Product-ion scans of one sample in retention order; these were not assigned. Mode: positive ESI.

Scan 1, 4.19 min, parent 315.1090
mz <- c(149.058, 177.090, 105.032, 150.060, 178.091, 242.996, 278.253, 137.093, 213.152, 207.103)
intensity <- c(100, 56, 39, 28, 11, 10, 9, 8, 8, 7)

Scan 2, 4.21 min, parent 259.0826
mz <- c(163.074, 257.247, 164.076, 205.185, 109.100, 165.081, 201.186, 167.138, 171.060, 195.066)
intensity <- c(100, 89, 53, 48, 45, 45, 44, 42, 42, 40)

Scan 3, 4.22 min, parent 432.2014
mz <- c(245.137, 227.124, 397.221, 235.132, 295.151, 415.231, 398.228, 125.094, 171.099, 416.236)
intensity <- c(100, 76, 57, 42, 41, 39, 19, 18, 15, 15)

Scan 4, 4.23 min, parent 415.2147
mz <- c(227.126, 397.216, 189.111, 323.172, 125.096, 97.100, 259.091, 261.112, 228.124, 171.097)
intensity <- c(100, 83, 40, 40, 34, 33, 31, 29, 28, 23)

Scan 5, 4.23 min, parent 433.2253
mz <- c(245.136, 227.126, 415.230, 397.218, 246.141, 189.109, 171.100, 125.094, 416.238, 228.127)
intensity <- c(100, 67, 66, 26, 17, 13, 9, 8, 8, 7)

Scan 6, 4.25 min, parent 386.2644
mz <- c(136.084, 182.091, 331.185, 305.180, 271.063, 93.045, 166.056, 108.990, 135.080, 285.805)
intensity <- c(100, 95, 83, 74, 69, 67, 67, 64, 64, 62)

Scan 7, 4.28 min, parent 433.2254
mz <- c(415.231, 227.126, 245.136, 397.219, 416.234, 171.100, 228.130, 417.241, 398.222, 189.110)
intensity <- c(100, 87, 47, 28, 19, 9, 9, 8, 7, 6)

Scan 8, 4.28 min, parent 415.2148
mz <- c(227.126, 397.223, 279.228, 171.101, 297.241, 399.235, 189.113, 245.136, 209.117, 228.135)
intensity <- c(100, 81, 72, 58, 43, 29, 28, 26, 26, 25)

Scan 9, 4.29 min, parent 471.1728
mz <- c(227.058, 245.067, 209.046, 435.281, 455.230, 231.053, 175.030, 176.145, 419.270, 190.048)
intensity <- c(100, 79, 53, 45, 41, 40, 37, 37, 36, 35)

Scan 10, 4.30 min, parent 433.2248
mz <- c(415.232, 227.126, 245.137, 397.220, 416.235, 228.129, 171.100, 189.111, 246.139, 125.095)
intensity <- c(100, 95, 68, 27, 18, 17, 11, 10, 10, 5)

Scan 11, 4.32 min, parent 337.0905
mz <- c(335.186, 335.216, 334.172, 301.059, 209.068, 282.073, 149.056, 149.131, 111.044, 120.053)
intensity <- c(100, 72, 41, 39, 38, 36, 35, 34, 32, 32)

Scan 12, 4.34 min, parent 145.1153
mz <- c(103.074, 117.090, 127.111, 109.100, 104.005, 125.094, 104.078, 141.980, 97.104, 115.073)
intensity <- c(100, 76, 35, 32, 25, 24, 18, 18, 17, 17)

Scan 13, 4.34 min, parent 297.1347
mz <- c(107.049, 108.051, 177.089, 133.061, 257.244, 105.033, 105.068, 258.245, 252.158, 284.117)
intensity <- c(100, 17, 16, 16, 14, 13, 8, 7, 6, 6)

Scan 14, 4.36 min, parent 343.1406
mz <- c(163.074, 105.032, 106.037, 164.078, 157.121, 211.130, 95.046, 175.111, 179.043, 239.125)
intensity <- c(100, 44, 22, 14, 9, 8, 7, 6, 6, 6)

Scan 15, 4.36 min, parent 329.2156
mz <- c(149.058, 293.209, 105.033, 311.217, 327.070, 157.123, 139.113, 294.212, 195.140, 137.091)
intensity <- c(100, 43, 27, 18, 16, 16, 15, 14, 14, 12)

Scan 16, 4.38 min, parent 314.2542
mz <- c(149.058, 105.031, 177.089, 150.061, 278.245, 123.042, 195.171, 196.095, 311.085, 115.061)
intensity <- c(100, 41, 41, 24, 23, 13, 12, 10, 9, 8)

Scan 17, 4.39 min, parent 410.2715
mz <- c(217.083, 119.083, 265.074, 213.120, 347.112, 268.204, 144.103, 242.120, 352.218, 353.226)
intensity <- c(100, 83, 83, 77, 77, 74, 71, 71, 71, 71)

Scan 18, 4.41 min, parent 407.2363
mz <- c(387.236, 240.158, 227.127, 139.045, 353.225, 229.139, 405.227, 369.223, 251.044, 189.108)
intensity <- c(100, 53, 41, 30, 26, 26, 25, 23, 22, 21)

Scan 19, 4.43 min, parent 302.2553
mz <- c(266.247, 236.236, 267.250, 284.259, 183.173, 264.231, 237.235, 200.201, 178.092, 254.248)
intensity <- c(100, 24, 18, 17, 10, 9, 6, 5, 4, 4)

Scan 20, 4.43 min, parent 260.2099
mz <- c(106.086, 199.167, 225.150, 243.210, 105.070, 183.075, 237.024, 128.061, 93.065, 101.056)
intensity <- c(100, 31, 16, 15, 12, 12, 11, 11, 10, 10)

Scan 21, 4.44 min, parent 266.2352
mz <- c(236.233, 249.143, 225.139, 223.134, 205.778, 149.135, 191.179, 109.103, 137.056, 153.128)
intensity <- c(100, 100, 93, 78, 68, 65, 65, 63, 60, 60)

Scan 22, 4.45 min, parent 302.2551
mz <- c(266.247, 236.236, 113.059, 177.092, 267.251, 141.093, 123.117, 178.090, 284.258, 269.207)
intensity <- c(100, 19, 16, 14, 13, 11, 7, 7, 7, 7)

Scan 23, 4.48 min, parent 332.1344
mz <- c(149.058, 105.032, 150.062, 277.216, 277.181)
intensity <- c(100, 31, 17, 6, 5)

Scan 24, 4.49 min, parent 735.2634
mz <- c(731.948, 732.415, 294.976, 407.242, 343.128, 448.751, 715.320, 502.802, 714.324, 732.353)
intensity <- c(100, 97, 95, 95, 89, 89, 89, 87, 87, 84)

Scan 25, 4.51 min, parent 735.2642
mz <- c(393.230, 184.074, 343.257, 732.327, 185.116, 465.284, 594.607, 125.060, 497.223, 177.106)
intensity <- c(100, 90, 88, 69, 57, 57, 57, 55, 55, 53)

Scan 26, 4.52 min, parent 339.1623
mz <- c(337.104, 337.188, 105.033, 126.024, 151.020, 299.108, 307.187, 157.988, 173.068, 197.014)
intensity <- c(100, 6, 5, 5, 5, 5, 5, 5, 5, 5)

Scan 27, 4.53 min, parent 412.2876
mz <- c(251.193, 379.240, 322.118, 221.096, 163.076, 410.232, 193.124, 105.068, 209.082, 278.143)
intensity <- c(100, 98, 71, 69, 67, 67, 64, 62, 62, 60)

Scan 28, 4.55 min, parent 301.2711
mz <- c(240.229, 177.090, 113.061, 241.234, 109.101, 185.135, 299.156, 267.192, 299.117, 197.126)
intensity <- c(100, 13, 11, 9, 5, 5, 5, 4, 4, 4)

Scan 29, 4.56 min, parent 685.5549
mz <- c(240.231, 343.293, 241.231, 344.295, 175.112, 683.309, 518.228, 165.168, 237.149, 434.187)
intensity <- c(100, 81, 27, 25, 7, 5, 5, 5, 5, 4)

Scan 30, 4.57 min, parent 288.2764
mz <- c(286.289, 241.231, 106.086, 271.188, 153.126, 191.132, 209.134, 235.218, 164.020, 240.233)
intensity <- c(100, 97, 69, 38, 31, 31, 31, 31, 30, 29)

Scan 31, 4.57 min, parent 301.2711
mz <- c(240.231, 177.088, 241.232, 153.155, 267.195, 105.032, 237.079, 291.161, 109.061, 111.082)
intensity <- c(100, 38, 16, 13, 13, 11, 11, 11, 10, 10)

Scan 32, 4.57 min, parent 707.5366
mz <- c(365.134, 365.272, 366.141, 367.138, 240.232, 307.270, 473.312, 183.107, 119.084, 437.935)
intensity <- c(100, 36, 24, 14, 11, 11, 9, 8, 8, 8)

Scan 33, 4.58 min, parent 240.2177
mz <- c(163.074, 105.032, 221.114, 117.091, 99.043, 145.098, 204.093, 135.117, 223.881, 95.083)
intensity <- c(100, 42, 20, 17, 16, 16, 16, 15, 15, 15)

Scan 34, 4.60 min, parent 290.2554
mz <- c(288.289, 272.257, 254.246, 106.085)
intensity <- c(100, 13, 9, 5)

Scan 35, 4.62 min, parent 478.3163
mz <- c(316.284, 317.282, 333.159, 95.087, 131.080, 261.188, 380.230, 431.229, 135.006, 183.104)
intensity <- c(100, 31, 19, 18, 18, 18, 18, 18, 17, 17)

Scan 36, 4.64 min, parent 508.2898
mz <- c(273.169, 401.216, 473.271, 402.220, 111.042, 474.276, 129.052, 201.111, 274.175, 491.285)
intensity <- c(100, 78, 75, 23, 21, 20, 16, 16, 15, 14)

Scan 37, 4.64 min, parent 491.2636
mz <- c(401.216, 273.168, 473.273, 402.219, 274.168, 101.058, 291.185, 474.274, 201.110, 127.115)
intensity <- c(100, 70, 53, 26, 21, 18, 14, 14, 14, 12)

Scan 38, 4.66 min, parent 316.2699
mz <- c(149.059, 177.089, 105.032, 280.261, 281.261, 197.012, 278.258, 150.062, 178.090, 250.250)
intensity <- c(100, 50, 27, 26, 11, 11, 11, 10, 10, 8)

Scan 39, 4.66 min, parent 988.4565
mz <- c(155.071, 111.042, 473.199, 105.068, 433.199, 865.411, 152.141, 435.210, 773.122, 434.205)
intensity <- c(100, 85, 78, 71, 64, 62, 53, 53, 53, 51)

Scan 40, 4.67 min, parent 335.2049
mz <- c(150.059, 149.060, 105.031, 109.103, 293.122, 298.219, 157.015, 106.035, 275.181, 279.192)
intensity <- c(100, 93, 86, 41, 38, 38, 36, 34, 34, 34)

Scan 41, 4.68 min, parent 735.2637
mz <- c(245.142, 331.133, 692.302, 716.329, 455.184, 265.152, 525.942, 475.217, 498.803, 691.298)
intensity <- c(100, 100, 87, 84, 82, 79, 79, 76, 76, 76)

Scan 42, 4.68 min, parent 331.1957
mz <- c(149.058, 105.033, 279.189, 316.283, 150.062, 171.101, 295.193, 189.106, 157.996, 106.036)
intensity <- c(100, 22, 11, 10, 8, 7, 6, 5, 5, 4)

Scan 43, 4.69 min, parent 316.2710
mz <- c(280.262, 281.264, 250.251, 149.058, 298.272, 177.088, 263.235)
intensity <- c(100, 19, 16, 12, 10, 7, 4)

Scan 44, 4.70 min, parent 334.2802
mz <- c(149.058, 316.281, 105.033, 150.060, 317.285, 281.261, 280.257, 212.094, 298.271, 120.066)
intensity <- c(100, 43, 25, 21, 11, 8, 7, 6, 6, 6)

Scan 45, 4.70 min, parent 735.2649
mz <- c(316.282, 187.115, 444.931, 716.331, 521.124, 595.703, 733.056, 213.114, 618.322, 639.894)
intensity <- c(100, 50, 50, 50, 48, 48, 48, 46, 46, 46)

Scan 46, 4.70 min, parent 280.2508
mz <- c(149.020, 250.251, 262.246, 278.244, 136.072, 248.234, 249.242, 239.088, 265.141, 148.075)
intensity <- c(100, 83, 58, 53, 41, 41, 41, 40, 38, 31)

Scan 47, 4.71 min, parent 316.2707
mz <- c(280.262, 281.264, 250.253, 149.059, 177.089, 298.272, 197.188, 105.032, 150.060, 278.249)
intensity <- c(100, 22, 21, 20, 19, 17, 11, 10, 7, 6)

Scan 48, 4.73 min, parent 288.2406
mz <- c(227.198, 106.084, 228.199, 215.148, 253.180, 178.994, 199.152, 229.206, 153.045, 119.085)
intensity <- c(100, 61, 22, 13, 12, 10, 10, 10, 8, 8)

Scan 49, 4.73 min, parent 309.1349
mz <- c(137.057, 147.044, 115.056, 229.085, 162.065, 107.048, 267.098, 132.056, 235.074, 277.121)
intensity <- c(100, 100, 93, 93, 92, 79, 76, 75, 71, 71)

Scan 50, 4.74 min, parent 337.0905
mz <- c(177.089, 105.034, 187.107, 335.183, 335.221, 211.089, 221.156, 210.040, 267.046, 169.082)
intensity <- c(100, 38, 31, 28, 28, 24, 21, 18, 18, 18)

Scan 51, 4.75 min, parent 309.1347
mz <- c(267.102, 255.100, 235.071, 307.184, 128.060, 277.121, 163.071, 289.178, 161.058, 159.080)
intensity <- c(100, 80, 75, 74, 70, 63, 62, 62, 60, 58)

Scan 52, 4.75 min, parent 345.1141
mz <- c(163.074, 105.033, 164.077, 240.229, 327.076, 106.037, 177.094, 279.192)
intensity <- c(100, 42, 12, 7, 6, 5, 5, 4)

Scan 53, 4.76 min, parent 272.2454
mz <- c(254.246, 255.250, 224.232, 105.032, 147.112, 256.249, 257.247, 121.106, 191.041, 237.232)
intensity <- c(100, 24, 15, 14, 11, 9, 8, 8, 8, 8)

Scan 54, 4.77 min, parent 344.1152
mz <- c(163.073, 251.078, 105.032, 155.067, 273.064, 145.018, 255.049, 164.077, 163.025, 291.071)
intensity <- c(100, 91, 64, 44, 39, 37, 33, 30, 20, 19)

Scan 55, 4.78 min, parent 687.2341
mz <- c(307.055, 392.989, 350.150, 580.267, 328.220, 535.302, 203.077, 204.095, 654.857, 684.370)
intensity <- c(100, 100, 96, 96, 93, 93, 89, 89, 89, 89)

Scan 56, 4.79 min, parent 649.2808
mz <- c(155.069, 111.042, 173.079, 217.106, 113.060, 605.276, 156.071, 127.074, 112.045, 337.105)
intensity <- c(100, 26, 22, 18, 11, 11, 11, 11, 7, 5)

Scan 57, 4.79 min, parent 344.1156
mz <- c(163.074, 105.031, 251.078, 155.069, 164.078, 273.065, 163.028, 255.057, 145.014, 328.223)
intensity <- c(100, 38, 36, 35, 25, 17, 15, 12, 8, 8)

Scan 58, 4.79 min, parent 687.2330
mz <- c(105.072, 685.340, 104.082, 528.681, 311.229, 282.173, 326.077, 411.119, 413.715, 570.358)
intensity <- c(100, 92, 75, 70, 67, 65, 63, 63, 63, 63)

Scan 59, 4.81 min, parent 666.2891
mz <- c(649.307, 155.068, 650.305, 111.042, 365.135, 173.078, 156.071, 651.312, 127.076, 605.277)
intensity <- c(100, 93, 37, 26, 26, 19, 13, 10, 10, 10)

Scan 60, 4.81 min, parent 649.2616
mz <- c(337.103, 155.067, 335.220, 338.105, 149.058, 156.071, 217.104, 613.265, 365.138, 288.286)
intensity <- c(100, 42, 34, 24, 14, 14, 14, 11, 10, 10)

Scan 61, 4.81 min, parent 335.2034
mz <- c(149.059, 150.063, 333.203, 316.286, 106.036, 317.212, 279.231, 187.080, 254.006, 195.094)
intensity <- c(100, 88, 59, 51, 35, 28, 26, 25, 25, 25)

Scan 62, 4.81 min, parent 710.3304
mz <- c(365.135, 366.139, 693.331, 155.069, 694.338, 217.108, 263.071, 367.147, 381.204, 111.044)
intensity <- c(100, 55, 43, 16, 16, 13, 10, 8, 8, 8)

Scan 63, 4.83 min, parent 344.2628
mz <- c(163.074, 105.032, 164.077, 311.218, 285.204, 106.036, 291.193, 293.208, 302.135, 312.251)
intensity <- c(100, 38, 18, 10, 10, 6, 6, 6, 5, 4)

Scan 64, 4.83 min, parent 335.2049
mz <- c(316.284, 149.058, 333.195, 150.062, 163.074, 298.271, 317.284, 106.039, 127.080, 238.167)
intensity <- c(100, 86, 38, 35, 30, 29, 29, 20, 20, 20)

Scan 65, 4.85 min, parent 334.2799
mz <- c(149.058, 332.315, 105.031, 316.287, 150.063, 317.288, 270.273, 288.166, 236.091, 332.182)
intensity <- c(100, 15, 13, 8, 8, 7, 7, 5, 5, 5)

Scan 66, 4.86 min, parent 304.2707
mz <- c(286.273, 268.262, 287.275, 113.058, 227.049, 251.240, 238.252, 251.195, 114.062, 267.188)
intensity <- c(100, 83, 24, 19, 13, 12, 11, 11, 11, 10)

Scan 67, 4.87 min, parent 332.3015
mz <- c(149.059, 105.032, 150.062, 98.984, 294.272, 297.203, 151.064)
intensity <- c(100, 24, 13, 6, 6, 5, 5)

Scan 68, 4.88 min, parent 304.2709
mz <- c(286.271, 268.262, 113.059, 256.261, 161.130, 269.265, 122.078, 228.104, 203.080, 122.037)
intensity <- c(100, 82, 61, 43, 30, 30, 25, 25, 22, 22)

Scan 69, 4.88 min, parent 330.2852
mz <- c(149.058, 294.277, 295.282, 98.983, 105.031, 264.268, 106.038, 265.220, 150.062, 109.102)
intensity <- c(100, 30, 15, 13, 13, 10, 8, 7, 6, 6)

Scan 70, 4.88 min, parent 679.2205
mz <- c(365.135, 337.103, 366.134, 338.103, 339.110, 367.139, 179.179, 338.174, 349.228, 677.413)
intensity <- c(100, 68, 27, 13, 8, 8, 7, 7, 6, 6)

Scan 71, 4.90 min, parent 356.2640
mz <- c(297.204, 298.208, 163.075, 195.171, 213.182, 281.209, 214.184, 331.300, 103.076, 144.102)
intensity <- c(100, 19, 19, 19, 15, 12, 10, 8, 7, 6)

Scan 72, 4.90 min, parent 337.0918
mz <- c(335.215, 335.170, 211.134, 177.089, 251.045, 300.229, 297.059, 95.083, 179.064, 303.207)
intensity <- c(100, 56, 44, 41, 39, 39, 33, 31, 31, 31)

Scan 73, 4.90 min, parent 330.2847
mz <- c(149.058, 105.032, 150.062, 294.275, 315.203, 174.992, 233.125, 304.139, 111.076, 144.137)
intensity <- c(100, 18, 12, 11, 6, 5, 5, 5, 5, 5)

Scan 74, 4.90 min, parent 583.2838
mz <- c(365.135, 366.139, 581.329, 581.388, 261.114, 283.158, 129.071, 263.090, 357.209, 565.288)
intensity <- c(100, 100, 97, 94, 91, 79, 77, 77, 77, 77)

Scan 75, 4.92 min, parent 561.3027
mz <- c(543.315, 373.221, 213.110, 227.126, 261.112, 401.215, 526.312, 525.300, 355.209, 415.234)
intensity <- c(100, 47, 33, 31, 31, 31, 24, 23, 22, 21)

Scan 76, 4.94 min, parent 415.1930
mz <- c(119.085, 135.079, 120.088, 107.087, 241.140, 262.137, 120.044, 225.153, 257.190, 265.161)
intensity <- c(100, 37, 16, 16, 12, 10, 10, 10, 10, 9)

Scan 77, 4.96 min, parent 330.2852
mz <- c(149.058, 294.277, 105.033, 150.061, 295.282, 312.289, 163.109, 292.259, 265.270, 147.085)
intensity <- c(100, 54, 31, 21, 14, 9, 9, 8, 7, 6)

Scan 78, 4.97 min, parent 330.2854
mz <- c(149.059, 294.276, 105.031, 312.288, 295.280, 264.265, 150.063, 211.206, 277.216)
intensity <- c(100, 43, 17, 15, 10, 9, 8, 6, 5)

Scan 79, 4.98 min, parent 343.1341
mz <- c(163.074, 105.032, 164.077, 157.080, 277.153, 110.102, 163.105, 213.039, 106.039, 292.139)
intensity <- c(100, 55, 31, 6, 5, 5, 5, 5, 5, 5)

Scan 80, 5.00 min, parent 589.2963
mz <- c(401.215, 553.301, 227.125, 571.311, 415.230, 383.205, 213.109, 402.219, 397.219, 572.313)
intensity <- c(100, 69, 58, 55, 52, 41, 33, 31, 28, 20)

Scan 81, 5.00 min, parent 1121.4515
mz <- c(611.301, 1117.573, 315.209, 149.130, 593.377, 328.184, 361.196, 905.390, 155.071, 205.097)
intensity <- c(100, 94, 86, 77, 77, 74, 74, 74, 71, 69)

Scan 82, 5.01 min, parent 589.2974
mz <- c(401.214, 553.299, 571.309, 227.125, 415.229, 402.217, 383.208, 554.305, 397.219, 125.094)
intensity <- c(100, 77, 71, 68, 53, 47, 37, 32, 28, 25)

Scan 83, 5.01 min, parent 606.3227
mz <- c(401.216, 571.311, 227.127, 415.234, 553.298, 125.096, 365.136, 383.204, 403.224, 572.316)
intensity <- c(100, 83, 75, 44, 37, 36, 30, 30, 27, 26)

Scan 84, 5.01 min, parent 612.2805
mz <- c(337.105, 323.136, 577.342, 267.154, 597.305, 230.099, 95.081, 402.147, 415.245, 539.760)
intensity <- c(100, 95, 93, 83, 76, 66, 63, 63, 63, 59)

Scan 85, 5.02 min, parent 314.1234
mz <- c(149.058, 177.088, 105.032, 178.091, 150.062, 305.125, 295.183, 295.221, 279.226, 157.085)
intensity <- c(100, 29, 28, 10, 9, 9, 9, 8, 8, 7)

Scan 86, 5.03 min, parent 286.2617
mz <- c(268.262, 269.265, 238.252, 270.275, 250.251, 251.235, 271.279, 284.294, 204.047, 133.098)
intensity <- c(100, 18, 16, 9, 7, 7, 7, 6, 5, 5)

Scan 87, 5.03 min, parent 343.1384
mz <- c(163.074, 105.033, 164.079, 327.074, 311.216, 106.035, 135.971, 203.054, 339.129, 137.088)
intensity <- c(100, 69, 22, 10, 9, 9, 7, 7, 7, 6)

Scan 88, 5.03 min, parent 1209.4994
mz <- c(217.105, 235.142, 1205.599, 157.100, 549.531, 257.044, 311.148, 320.707, 329.182, 890.054)
intensity <- c(100, 68, 68, 63, 63, 61, 61, 61, 61, 61)

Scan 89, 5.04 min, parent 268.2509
mz <- c(238.251, 239.250, 250.250, 177.093, 235.227, 261.143, 211.061, 107.081, 125.100, 157.082)
intensity <- c(100, 100, 97, 78, 73, 73, 70, 62, 62, 62)

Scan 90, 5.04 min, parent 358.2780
mz <- c(163.073, 105.032, 164.077, 340.287, 163.108, 356.276, 295.215, 145.103)
intensity <- c(100, 40, 17, 10, 5, 5, 4, 4)

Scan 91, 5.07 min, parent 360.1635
mz <- c(163.074, 105.033, 164.078, 106.034, 222.115)
intensity <- c(100, 35, 14, 5, 4)

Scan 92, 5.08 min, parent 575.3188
mz <- c(557.332, 227.127, 387.235, 415.230, 369.227, 245.138, 337.101, 539.322, 388.240, 365.132)
intensity <- c(100, 84, 84, 58, 49, 48, 45, 37, 33, 25)

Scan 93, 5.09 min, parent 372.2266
mz <- c(370.293, 356.211, 311.222, 357.213, 329.208, 312.219, 370.244, 340.180, 328.190)
intensity <- c(100, 23, 11, 8, 6, 5, 5, 5, 4)

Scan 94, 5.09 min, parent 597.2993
mz <- c(595.342, 389.240, 105.033, 93.074, 559.333, 558.345, 457.214, 227.132, 387.233, 337.103)
intensity <- c(100, 68, 52, 45, 45, 44, 39, 37, 37, 35)

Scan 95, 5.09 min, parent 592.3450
mz <- c(387.235, 557.331, 415.234, 539.321, 227.127, 575.337, 369.223, 558.336, 245.134, 540.325)
intensity <- c(100, 88, 56, 42, 41, 36, 33, 33, 31, 30)

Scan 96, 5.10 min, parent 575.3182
mz <- c(557.331, 387.236, 415.232, 539.315, 337.103, 227.124, 369.226, 245.134, 540.318, 365.132)
intensity <- c(100, 94, 92, 77, 59, 58, 56, 47, 46, 44)

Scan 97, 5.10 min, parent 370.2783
mz <- c(356.209, 311.219, 209.187, 121.102, 268.265, 362.167, 367.186, 147.049, 225.111, 353.234)
intensity <- c(100, 44, 37, 32, 18, 18, 18, 16, 16, 16)

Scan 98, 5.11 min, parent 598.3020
mz <- c(595.343, 163.077, 565.295, 596.342, 105.033, 231.138, 509.364, 137.093, 149.096, 461.202)
intensity <- c(100, 87, 85, 73, 63, 43, 42, 39, 39, 39)

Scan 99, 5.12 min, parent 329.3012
mz <- c(268.261, 149.058, 269.267, 105.032, 295.224, 253.125, 261.110, 125.102, 149.108, 323.079)
intensity <- c(100, 95, 36, 30, 17, 9, 9, 8, 8, 8)

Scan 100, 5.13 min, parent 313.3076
mz <- c(149.058, 268.261, 177.091, 105.032, 279.225, 155.110, 269.261, 295.225, 165.165, 193.155)
intensity <- c(100, 50, 33, 27, 13, 12, 10, 10, 10, 9)

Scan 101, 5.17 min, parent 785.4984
mz <- c(268.261, 371.325, 372.327, 269.264)
intensity <- c(100, 72, 21, 20)

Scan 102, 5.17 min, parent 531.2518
mz <- c(119.084, 263.127, 120.087, 133.064, 307.115, 397.198, 279.123, 107.084, 117.069, 264.130)
intensity <- c(100, 23, 17, 15, 14, 11, 8, 6, 6, 6)

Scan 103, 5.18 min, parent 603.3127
mz <- c(415.230, 227.126, 567.314, 397.220, 585.323, 416.234, 586.324, 568.317, 125.094, 365.134)
intensity <- c(100, 47, 45, 40, 35, 25, 19, 18, 15, 13)

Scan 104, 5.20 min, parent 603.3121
mz <- c(415.231, 227.126, 585.323, 397.220, 567.316, 416.235, 365.134, 586.328, 568.319, 125.095)
intensity <- c(100, 70, 58, 54, 46, 30, 27, 17, 16, 14)

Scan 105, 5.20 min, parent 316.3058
mz <- c(149.058, 105.032, 177.089, 150.062, 145.100, 178.100, 93.070, 106.090, 141.164, 106.036)
intensity <- c(100, 48, 46, 13, 9, 9, 8, 8, 8, 7)

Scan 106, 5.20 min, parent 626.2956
mz <- c(337.102, 338.106, 284.999, 125.098, 167.100, 315.116, 411.349, 624.366, 582.482, 178.995)
intensity <- c(100, 42, 37, 24, 24, 24, 24, 24, 23, 22)

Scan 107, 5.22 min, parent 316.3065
mz <- c(149.058, 105.032, 177.090, 178.089, 150.061, 313.200, 155.108, 101.056, 269.264, 295.109)
intensity <- c(100, 20, 20, 10, 9, 6, 5, 5, 5, 5)

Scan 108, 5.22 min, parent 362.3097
mz <- c(163.073, 105.033, 164.075, 344.315, 342.293, 345.314, 105.070, 360.304, 326.301, 321.105)
intensity <- c(100, 31, 21, 18, 8, 7, 5, 5, 5, 5)

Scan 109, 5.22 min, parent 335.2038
mz <- c(105.032, 149.059, 150.059, 286.683, 172.099, 177.093, 313.094, 149.108, 195.093, 221.156)
intensity <- c(100, 92, 66, 28, 27, 27, 27, 26, 25, 25)

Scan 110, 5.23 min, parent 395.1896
mz <- c(177.090, 105.033, 178.094, 201.110, 273.168, 377.194, 111.042)
intensity <- c(100, 21, 15, 13, 11, 7, 5)

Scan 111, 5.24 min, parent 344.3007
mz <- c(163.074, 308.291, 105.033, 164.077, 309.296, 327.309, 278.280, 106.034, 226.085, 327.081)
intensity <- c(100, 41, 27, 12, 10, 6, 5, 4, 4, 4)

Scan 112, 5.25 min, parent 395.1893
mz <- c(177.089, 105.032, 201.111, 178.093, 273.167, 377.195)
intensity <- c(100, 28, 16, 13, 11, 7)

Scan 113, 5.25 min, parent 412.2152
mz <- c(177.090, 105.032, 377.194, 178.094, 273.167, 201.110, 195.103)
intensity <- c(100, 18, 13, 12, 12, 9, 5)

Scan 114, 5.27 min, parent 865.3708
mz <- c(155.069, 173.079, 111.042, 217.105, 156.072, 127.072, 821.386, 247.089, 174.084, 389.177)
intensity <- c(100, 33, 22, 19, 13, 11, 9, 6, 6, 6)

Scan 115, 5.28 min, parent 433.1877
mz <- c(316.150, 155.069, 424.202, 217.106, 173.079, 111.043, 208.103, 261.129, 424.704, 389.178)
intensity <- c(100, 96, 85, 79, 67, 46, 46, 41, 37, 31)

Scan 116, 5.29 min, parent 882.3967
mz <- c(155.068, 865.406, 173.077, 217.106, 866.411, 111.044, 175.074, 389.175, 867.461, 433.205)
intensity <- c(100, 68, 36, 29, 22, 18, 11, 11, 10, 10)

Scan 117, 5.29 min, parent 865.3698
mz <- c(155.069, 111.045, 173.079, 217.103, 101.062, 371.171, 812.790, 131.080, 181.041, 433.204)
intensity <- c(100, 43, 39, 33, 26, 26, 22, 22, 22, 22)

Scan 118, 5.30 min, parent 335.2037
mz <- c(149.058, 150.062, 333.196, 137.095, 145.081, 151.064, 194.118, 196.053, 179.067, 332.064)
intensity <- c(100, 84, 39, 35, 34, 32, 32, 32, 31, 31)

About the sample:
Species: Homo sapiens
Instrument: maXis
Preparation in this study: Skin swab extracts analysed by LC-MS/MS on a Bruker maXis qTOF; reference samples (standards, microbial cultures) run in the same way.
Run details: material: skin swab
Study: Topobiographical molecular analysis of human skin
